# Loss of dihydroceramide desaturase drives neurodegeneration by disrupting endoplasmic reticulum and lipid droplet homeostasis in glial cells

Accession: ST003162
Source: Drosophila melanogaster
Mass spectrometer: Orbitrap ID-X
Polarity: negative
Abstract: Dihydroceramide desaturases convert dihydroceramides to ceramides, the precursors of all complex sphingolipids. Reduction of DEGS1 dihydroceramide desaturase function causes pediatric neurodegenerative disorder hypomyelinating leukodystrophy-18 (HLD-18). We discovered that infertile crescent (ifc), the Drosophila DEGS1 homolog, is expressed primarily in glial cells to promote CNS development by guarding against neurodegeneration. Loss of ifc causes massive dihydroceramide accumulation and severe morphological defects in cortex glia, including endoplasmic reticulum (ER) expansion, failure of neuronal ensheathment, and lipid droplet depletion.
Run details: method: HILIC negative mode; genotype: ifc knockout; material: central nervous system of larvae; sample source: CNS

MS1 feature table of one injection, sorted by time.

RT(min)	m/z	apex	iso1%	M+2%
3.49	94.005	2.4e3	-	-
3.49	136.040	2.0e3	-	-
3.49	111.009	1.9e3	-	-
3.52	136.863	6.4e3	-	-
3.52	148.040	4.6e3	-	-
3.52	94.013	4.3e3	-	-
3.52	130.051	3.4e3	-	-
3.52	74.940	3.1e3	-	-
3.52	123.949	2.9e3	-	-
3.52	84.020	2.6e3	-	-
3.52	171.103	2.5e3	-	-
3.55	134.865	1.1e4	-	-
3.55	96.968	5.8e3	-	-
3.55	140.976	5.2e3	-	-
3.55	132.929	4.5e3	-	-
3.58	98.966	1.9e4	-	-
3.58	70.946	1.7e4	-	-
3.58	162.982	6.3e3	-	-
3.58	142.973	6.1e3	-	-
3.58	89.970	5.2e3	-	-
3.58	70.945	4.1e3	-	-
3.58	120.056	2.9e3	-	-
3.58	119.035	2.4e3	-	-
3.58	158.082	2.1e3	-	-
3.61	226.993	3.8e3	-	-
3.61	115.040	2.1e3	-	-
3.65	72.943	1.7e4	-	-
3.65	87.973	7.6e3	-	-
3.65	132.866	4.5e3	-	-
3.65	109.041	2.4e3	-	-
3.68	144.970	2.4e3	-	-
3.68	225.113	2.3e3	-	-
3.68	195.976	2.2e3	-	-
3.68	127.015	1.8e3	-	-
3.71	112.984	1.4e4	-	-
3.71	164.012	3.8e3	-	-
3.71	84.020	3.4e3	-	-
3.71	154.018	2.6e3	-	-
3.71	254.698	2.1e3	-	-
3.71	68.996	2.0e3	-	-
3.74	187.097	1.9e4	-	-
3.74	149.045	1.8e4	-	-
3.74	135.030	1.7e4	-	-
3.74	169.098	1.3e4	13	-
3.74	173.009	1.3e4	-	-
3.74	102.020	8.3e3	-	-
3.74	182.057	4.0e3	-	-
3.74	85.004	3.8e3	-	-
3.74	226.012	3.3e3	-	-
3.74	149.043	3.0e3	-	-
3.74	142.998	2.6e3	-	-
3.74	132.900	2.3e3	-	-
3.74	197.958	2.3e3	-	-
3.74	112.040	2.2e3	-	-
3.74	229.108	2.1e3	-	-
3.74	194.057	2.0e3	-	-
3.74	130.014	1.8e3	-	-
3.77	116.035	2.3e4	-	-
3.77	208.935	2.1e4	-	-
3.77	134.047	1.1e4	-	-
3.77	141.030	9.8e3	-	-
3.77	210.932	8.7e3	-	-
3.77	130.085	7.6e3	-	-
3.77	173.494	7.6e3	-	-
3.77	117.019	7.6e3	-	-
3.77	111.019	7.0e3	-	-
3.77	131.046	6.6e3	-	-
3.77	136.051	6.5e3	-	-
3.77	119.035	6.3e3	-	-
3.77	132.030	6.3e3	-	-
3.77	191.020	5.2e3	-	-
3.77	137.036	5.1e3	-	-
3.77	75.009	5.1e3	-	-
3.77	73.029	4.9e3	-	-
3.77	92.022	4.7e3	-	-
3.77	139.051	4.2e3	-	-
3.77	129.055	4.1e3	-	-
3.77	116.034	3.4e3	-	-
3.77	101.061	3.4e3	-	-
3.77	153.030	3.3e3	-	-
3.77	102.056	3.3e3	-	-
3.77	67.030	3.2e3	-	-
3.77	169.834	2.9e3	-	-
3.77	133.052	2.8e3	-	-
3.77	179.053	2.8e3	-	-
3.77	201.113	2.7e3	-	-
3.77	158.036	2.6e3	-	-
3.77	159.066	2.5e3	-	-
3.77	117.030	2.3e3	-	-
3.77	96.960	2.3e3	-	-
3.77	84.009	2.3e3	-	-
3.77	217.108	2.2e3	-	-
3.77	147.056	1.9e3	-	-
3.77	144.030	1.8e3	-	-
3.77	126.019	1.8e3	-	-
3.80	170.997	7.4e3	-	-
3.80	159.031	6.8e3	-	-
3.80	148.040	6.8e3	-	-
3.80	305.081	6.6e3	-	-
3.80	142.051	6.4e3	-	-
3.80	143.071	5.1e3	-	-
3.80	132.929	5.1e3	-	-
3.80	139.015	4.4e3	-	-
3.80	143.108	4.3e3	-	-
3.80	130.051	3.8e3	-	-
3.80	108.020	3.7e3	-	-
3.80	111.009	3.4e3	-	-
3.80	115.076	3.0e3	-	-
3.80	71.014	2.8e3	-	-
3.80	127.051	2.7e3	-	-
3.80	109.942	2.7e3	-	-
3.80	123.020	2.5e3	-	-
3.80	74.991	2.5e3	-	-
3.80	242.176	2.4e3	-	-
3.80	120.020	2.3e3	-	-
3.80	127.897	2.2e3	-	-
3.80	86.025	2.1e3	-	-
3.80	144.066	2.1e3	-	-
3.80	170.036	2.0e3	-	-
3.80	263.113	1.9e3	-	-
3.83	114.936	2.1e4	-	-
3.83	157.052	1.4e4	-	-
3.83	126.903	1.3e4	-	-
3.83	120.057	5.6e3	-	-
3.83	110.025	5.4e3	-	-
3.83	99.009	4.9e3	-	-
3.83	118.041	4.6e3	-	-
3.83	88.004	4.6e3	-	-
3.83	142.041	3.9e3	-	-
3.83	144.020	3.4e3	-	-
3.83	215.093	3.4e3	-	-
3.83	94.030	2.9e3	-	-
3.83	185.082	2.8e3	-	-
3.83	134.061	2.8e3	-	-
3.83	174.067	1.9e3	-	-
3.86	267.074	2.3e4	10	-
3.86	129.019	1.5e4	-	-
3.86	254.016	1.4e4	-	-
3.86	283.259	1.1e4	-	-
3.86	131.091	8.1e3	-	-
3.86	154.026	7.4e3	-	-
3.86	137.940	6.9e3	-	-
3.86	194.906	6.7e3	-	-
3.86	132.020	6.3e3	-	-
3.86	100.986	4.8e3	-	-
3.86	166.051	4.4e3	-	-
3.86	171.102	4.1e3	-	-
3.86	105.046	3.3e3	-	-
3.86	111.056	3.1e3	-	-
3.86	162.067	3.0e3	-	-
3.86	129.092	2.5e3	-	-
3.86	229.072	2.3e3	-	-
3.86	87.003	2.3e3	-	-
3.86	135.056	2.2e3	-	-
3.86	117.056	2.1e3	-	-
3.86	113.061	1.9e3	-	-
3.86	84.020	1.9e3	-	-
3.86	160.051	1.8e3	-	-
3.86	118.030	1.8e3	-	-
3.89	76.970	1.7e4	-	-
3.89	91.029	1.0e4	-	-
3.89	138.019	6.0e3	-	-
3.89	109.041	5.8e3	-	-
3.89	114.056	5.5e3	-	-
3.89	108.020	4.8e3	-	-
3.89	125.900	4.7e3	-	-
3.89	199.170	4.3e3	-	-
3.89	127.051	4.0e3	-	-
3.89	76.969	3.9e3	-	-
3.89	123.056	3.1e3	-	-
3.89	122.025	2.6e3	-	-
3.89	144.975	2.5e3	-	-
3.89	205.072	2.5e3	-	-
3.89	77.014	2.4e3	-	-
3.89	110.036	2.4e3	-	-
3.92	135.030	2.4e4	-	-
3.92	125.036	5.0e3	-	-
3.92	171.139	4.8e3	-	-
3.92	283.257	3.8e3	-	-
3.92	103.004	3.5e3	-	-
3.92	131.035	3.4e3	-	-
3.92	191.056	2.9e3	-	-
3.92	112.040	2.6e3	-	-
3.92	134.036	2.4e3	-	-
3.92	94.005	2.4e3	-	-
3.92	273.077	2.1e3	-	-
3.92	153.067	2.0e3	-	-
3.92	127.040	1.9e3	-	-
3.92	145.014	1.8e3	-	-
3.92	104.035	1.8e3	-	-
3.95	255.229	1.7e4	9	-
3.95	88.040	8.1e3	-	-
3.95	173.495	5.5e3	-	-
3.95	148.051	5.0e3	-	-
3.95	94.013	4.2e3	-	-
3.95	295.808	3.3e3	-	-
3.95	203.092	3.3e3	-	-
3.95	154.087	2.5e3	-	-
3.95	104.025	2.5e3	-	-
3.95	132.030	2.4e3	-	-
3.95	336.327	2.4e3	-	-
3.95	117.046	2.3e3	-	-
3.95	145.041	1.8e3	-	-
3.95	215.033	1.8e3	-	-
3.99	157.123	9.0e3	-	-
3.99	99.019	7.6e3	-	-
3.99	101.024	5.5e3	-	-
3.99	336.899	5.3e3	-	-
3.99	143.108	4.3e3	-	-
3.99	94.030	4.3e3	-	-
3.99	164.072	4.1e3	-	-
3.99	253.087	3.8e3	-	-
3.99	132.057	3.6e3	-	-
3.99	91.040	3.4e3	-	-
3.99	136.040	3.1e3	-	-
3.99	157.087	3.0e3	-	-
3.99	100.040	2.6e3	-	-
3.99	92.033	2.5e3	-	-
3.99	158.082	2.5e3	-	-
3.99	259.119	2.4e3	-	-
3.99	108.045	1.8e3	-	-
4.02	166.052	2.2e4	-	-
4.02	159.031	7.5e3	-	-
4.02	173.082	5.8e3	-	-
4.02	136.051	5.5e3	-	-
4.02	118.041	4.8e3	-	-
4.02	85.004	4.2e3	-	-
4.02	131.035	3.9e3	-	-
4.02	158.036	3.8e3	-	-
4.02	93.035	3.7e3	-	-
4.02	159.041	3.5e3	-	-
4.02	81.046	3.4e3	-	-
4.02	99.926	3.2e3	-	-
4.02	269.212	3.1e3	-	-
4.02	215.056	3.1e3	-	-
4.02	158.047	3.0e3	-	-
4.02	156.057	2.9e3	-	-
4.02	135.020	2.3e3	-	-
4.02	103.015	2.2e3	-	-
4.05	179.056	9.9e3	-	-
4.05	143.035	6.5e3	-	-
4.05	155.046	5.2e3	-	-
4.05	129.056	5.1e3	-	-
4.05	137.035	5.0e3	-	-
4.05	125.900	4.6e3	-	-
4.05	162.031	4.5e3	-	-
4.05	124.040	3.7e3	-	-
4.05	101.061	3.6e3	-	-
4.05	111.056	3.4e3	-	-
4.05	157.041	1.9e3	-	-
4.08	157.052	1.3e4	-	-
4.08	173.082	1.2e4	-	-
4.08	132.929	6.5e3	-	-
4.08	97.040	6.4e3	-	-
4.08	101.024	4.9e3	-	-
4.08	136.943	4.6e3	-	-
4.08	142.041	3.7e3	-	-
4.08	171.139	3.2e3	-	-
4.08	96.985	2.1e3	-	-
4.11	172.063	6.7e3	-	-
4.11	159.031	6.1e3	-	-
4.11	109.041	5.9e3	-	-
4.11	110.025	4.8e3	-	-
4.11	105.046	3.8e3	-	-
4.11	93.035	3.7e3	-	-
4.11	122.036	3.3e3	-	-
4.11	112.004	3.1e3	-	-
4.11	138.019	2.7e3	-	-
4.11	440.873	2.1e3	-	-
4.14	181.014	3.8e3	-	-
4.14	91.040	3.1e3	-	-
4.14	94.030	3.1e3	-	-
4.14	99.045	2.7e3	-	-
4.14	155.036	1.9e3	-	-
4.17	112.040	2.5e3	-	-
4.17	157.087	2.1e3	-	-
4.20	148.044	6.2e3	-	-
4.20	117.929	2.5e3	-	-
4.20	110.940	2.3e3	-	-
4.20	74.991	2.3e3	-	-
4.23	68.014	2.2e4	-	-
4.23	335.050	1.1e4	-	-
4.23	195.050	1.0e4	16	-
4.23	230.017	4.6e3	-	-
4.23	99.926	4.4e3	-	-
4.23	123.056	3.1e3	-	-
4.23	124.015	2.9e3	-	-
4.23	168.018	2.5e3	-	-
4.23	115.051	2.3e3	-	-
4.23	189.003	2.3e3	-	-
4.27	169.098	8.8e3	-	-
4.27	311.169	5.4e3	-	-
4.27	125.036	5.0e3	-	-
4.27	155.046	4.6e3	-	-
4.27	125.900	4.4e3	-	-
4.27	110.025	4.3e3	-	-
4.27	143.108	3.9e3	-	-
4.27	111.056	3.6e3	-	-
4.27	146.046	3.3e3	-	-
4.27	124.040	3.0e3	-	-
4.27	86.025	2.7e3	-	-
4.27	151.051	2.4e3	-	-
4.27	136.040	2.4e3	-	-
4.27	150.056	2.3e3	-	-
4.27	103.015	2.1e3	-	-
4.27	94.005	2.1e3	-	-
4.27	155.036	1.8e3	-	-
4.30	119.025	1.9e4	-	-
4.30	105.046	3.8e3	-	-
4.30	165.030	3.0e3	-	-
4.30	100.040	2.6e3	-	-
4.30	144.975	2.5e3	-	-
4.30	173.045	2.4e3	-	-
4.33	114.056	5.3e3	-	-
4.33	136.943	3.7e3	-	-
4.33	235.073	3.5e3	-	-
4.33	112.040	3.2e3	-	-
4.33	144.020	3.1e3	-	-
4.33	143.071	2.5e3	-	-
4.36	242.079	6.5e3	-	-
4.36	125.900	6.1e3	-	-
4.36	132.929	5.8e3	-	-
4.36	92.022	5.5e3	-	-
4.36	137.035	4.9e3	-	-
4.36	108.020	4.0e3	-	-
4.36	123.056	2.8e3	-	-
4.36	96.985	2.7e3	-	-
4.36	115.076	2.7e3	-	-
4.36	82.041	1.9e3	-	-
4.39	172.958	1.3e4	-	-
4.39	103.004	7.0e3	-	-
4.39	141.030	6.2e3	-	-
4.39	155.046	5.3e3	-	-
4.39	187.097	2.4e3	-	-
4.39	156.056	2.3e3	-	-
4.39	173.047	2.3e3	-	-
4.39	132.030	2.3e3	-	-
4.39	280.132	2.2e3	-	-
4.39	160.025	2.0e3	-	-
4.39	153.030	1.9e3	-	-
4.39	336.327	1.8e3	-	-
4.42	154.947	1.2e4	-	-
4.42	116.050	3.9e3	-	-
4.42	144.057	3.8e3	-	-
4.42	117.928	2.9e3	-	-
4.45	245.043	1.9e4	-	-
4.45	225.065	4.2e3	-	-
4.45	130.051	3.7e3	-	-
4.45	111.056	3.6e3	-	-
4.45	115.040	3.2e3	-	-
4.45	199.170	3.0e3	-	-
4.45	127.015	2.3e3	-	-
4.48	91.029	9.6e3	-	-
4.48	116.927	9.4e3	-	-
4.48	174.017	3.6e3	-	-
4.48	93.008	2.5e3	-	-
4.52	127.051	2.9e3	-	-
4.52	796.937	2.6e3	-	-
4.52	201.077	1.8e3	-	-
4.55	194.906	2.2e4	-	-
4.55	98.025	2.2e4	5	-
4.55	113.036	2.0e4	-	-
4.55	116.071	1.9e4	-	-
4.55	99.926	7.8e3	-	-
4.55	99.019	7.5e3	-	-
4.55	228.051	5.2e3	-	-
4.55	117.929	5.1e3	-	-
4.55	120.057	4.9e3	-	-
4.55	174.956	4.2e3	-	-
4.55	137.035	4.2e3	-	-
4.55	148.051	4.0e3	-	-
4.55	118.041	3.9e3	-	-
4.55	110.025	3.8e3	-	-
4.55	272.883	3.3e3	-	-
4.55	93.035	2.7e3	-	-
4.55	99.045	2.6e3	-	-
4.55	195.906	2.6e3	-	-
4.55	158.047	2.6e3	-	-
4.55	112.004	2.5e3	-	-
4.55	117.046	2.4e3	-	-
4.58	283.259	9.1e3	-	-
4.58	132.020	5.5e3	-	-
4.58	142.051	4.8e3	-	-
4.58	94.013	4.2e3	-	-
4.58	155.046	4.2e3	-	-
4.58	165.040	4.1e3	-	-
4.58	144.057	3.7e3	-	-
4.58	199.170	3.5e3	-	-
4.58	156.041	3.3e3	-	-
4.58	91.040	3.2e3	-	-
4.58	132.057	3.1e3	-	-
4.58	187.097	3.1e3	-	-
4.58	101.061	3.0e3	-	-
4.58	144.975	2.8e3	-	-
4.58	122.025	2.7e3	-	-
4.58	339.200	2.1e3	-	-
4.58	100.004	1.8e3	-	-
4.61	174.017	9.5e3	16	-
4.61	124.040	2.7e3	-	-
4.61	162.067	2.6e3	-	-
